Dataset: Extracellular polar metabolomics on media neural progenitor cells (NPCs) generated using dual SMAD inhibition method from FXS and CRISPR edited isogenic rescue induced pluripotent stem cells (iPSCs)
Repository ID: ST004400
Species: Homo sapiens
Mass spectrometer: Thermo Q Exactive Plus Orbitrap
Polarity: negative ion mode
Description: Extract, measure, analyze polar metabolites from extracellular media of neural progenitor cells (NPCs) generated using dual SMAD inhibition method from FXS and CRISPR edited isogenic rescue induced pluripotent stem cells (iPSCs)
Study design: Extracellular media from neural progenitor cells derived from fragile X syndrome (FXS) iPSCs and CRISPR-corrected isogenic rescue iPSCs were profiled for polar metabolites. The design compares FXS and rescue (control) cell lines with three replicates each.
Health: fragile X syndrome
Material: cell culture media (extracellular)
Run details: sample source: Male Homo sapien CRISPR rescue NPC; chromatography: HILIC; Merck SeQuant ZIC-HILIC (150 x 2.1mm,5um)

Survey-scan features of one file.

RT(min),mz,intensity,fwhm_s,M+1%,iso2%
7.85,72.008,2.7e5,14,-,-
7.85,94.991,1.2e5,14,-,-
7.85,412.103,1.2e5,16,-,-
7.85,306.100,1.1e5,11,-,-
7.85,157.030,9.4e4,6,-,-
7.85,117.055,9.0e4,11,-,-
7.85,325.054,5.9e4,10,-,-
7.87,331.114,7.3e5,10,16,2
7.87,139.983,1.3e5,14,-,-
7.87,352.094,7.9e4,11,-,-
7.87,252.030,6.9e4,9,-,-
7.87,225.077,5.9e4,4,-,-
7.88,376.082,1.6e5,14,-,-
7.88,406.005,7.9e4,11,-,-
7.90,83.012,6.7e5,17,-,-
7.90,155.058,5.6e5,14,-,-
7.90,176.043,5.4e5,11,-,-
7.90,328.028,1.9e5,9,-,-
7.90,147.029,1.7e5,21,-,-
7.90,205.159,1.5e5,24,-,-
7.90,174.954,1.0e5,11,-,-
7.90,227.992,9.1e4,10,-,-
7.90,258.047,7.2e4,12,-,-
7.90,496.179,5.9e4,14,-,-
7.92,137.035,6.5e5,17,-,-
7.92,316.115,2.5e5,14,-,-
7.92,108.055,2.4e5,20,-,-
7.92,185.111,9.4e4,18,-,-
7.92,155.946,8.5e4,11,-,-
7.92,138.055,8.3e4,7,-,-
7.92,238.108,7.8e4,27,-,-
7.92,365.052,1.0e5,14,-,-
7.94,107.024,5.3e5,10,-,-
7.94,196.072,4.9e5,16,-,-
7.94,217.082,4.3e5,23,-,-
7.94,99.007,4.0e5,40,-,-
7.94,141.018,4.0e5,26,-,-
7.94,123.019,1.9e5,7,-,-
7.94,349.162,1.7e5,12,-,-
7.94,153.030,1.5e5,17,-,-
7.94,96.008,1.4e5,17,-,-
7.94,114.018,1.2e5,9,-,-
7.94,180.041,1.0e5,14,-,-
7.94,97.180,9.4e4,7,-,-
7.94,157.086,8.6e4,7,-,-
7.94,372.151,8.2e4,13,-,-
7.94,350.010,6.4e4,13,-,-
7.94,395.096,5.7e4,16,-,-
7.97,120.995,2.6e5,17,-,-
7.97,116.927,1.9e5,23,-,-
7.97,94.976,1.8e5,7,-,-
7.97,193.090,1.5e5,20,-,-
7.97,74.992,1.3e5,31,-,-
7.97,154.051,1.0e5,7,-,-
7.97,181.060,9.1e4,13,-,-
7.97,298.156,8.9e4,17,-,-
7.97,298.990,1.9e5,13,-,-
7.97,358.957,6.1e4,18,-,-
7.99,169.097,4.8e5,16,-,-
7.99,149.045,4.4e5,25,-,-
7.99,293.176,3.7e5,18,-,-
7.99,417.155,3.5e5,16,18,-
7.99,282.034,2.7e5,12,-,-
7.99,135.011,2.1e5,20,-,-
7.99,173.957,1.9e5,14,-,-
7.99,182.056,1.8e5,9,-,-
7.99,164.082,1.5e5,7,-,-
7.99,242.052,1.5e5,21,-,-
7.99,163.049,1.5e5,14,-,-
7.99,171.102,1.4e5,11,-,-
7.99,238.083,1.3e5,7,-,-
7.99,79.956,1.3e5,9,-,-
7.99,204.088,1.2e5,11,-,-
7.99,226.083,1.1e5,13,-,-
7.99,280.979,1.1e5,13,-,-
7.99,96.044,1.0e5,9,-,-
7.99,262.093,1.0e5,17,-,-
7.99,262.084,8.6e4,16,-,-
7.99,203.093,8.6e4,6,-,-
7.99,220.083,8.1e4,3,-,-
7.99,215.055,8.0e4,7,-,-
7.99,221.154,7.3e4,21,-,-
7.99,310.114,7.1e4,9,-,-
7.99,319.043,6.5e4,18,-,-
7.99,250.093,6.4e4,9,-,-
7.99,462.097,6.2e4,6,-,-
7.99,227.093,6.0e4,9,-,-
7.99,238.075,5.7e4,16,-,-
7.99,235.075,5.7e4,11,-,-
8.00,463.094,1.5e5,11,-,-
8.00,367.125,1.3e5,16,-,-
8.00,367.136,8.2e4,13,-,-
8.00,473.240,6.8e4,14,-,-
8.01,118.979,5.9e5,20,-,-
8.01,148.990,4.9e5,21,-,-
8.01,162.066,4.2e5,10,-,-
8.01,130.050,3.0e5,21,-,-
8.01,144.056,2.9e5,10,-,-
8.01,268.104,2.8e5,7,-,-
8.01,158.046,2.4e5,13,-,-
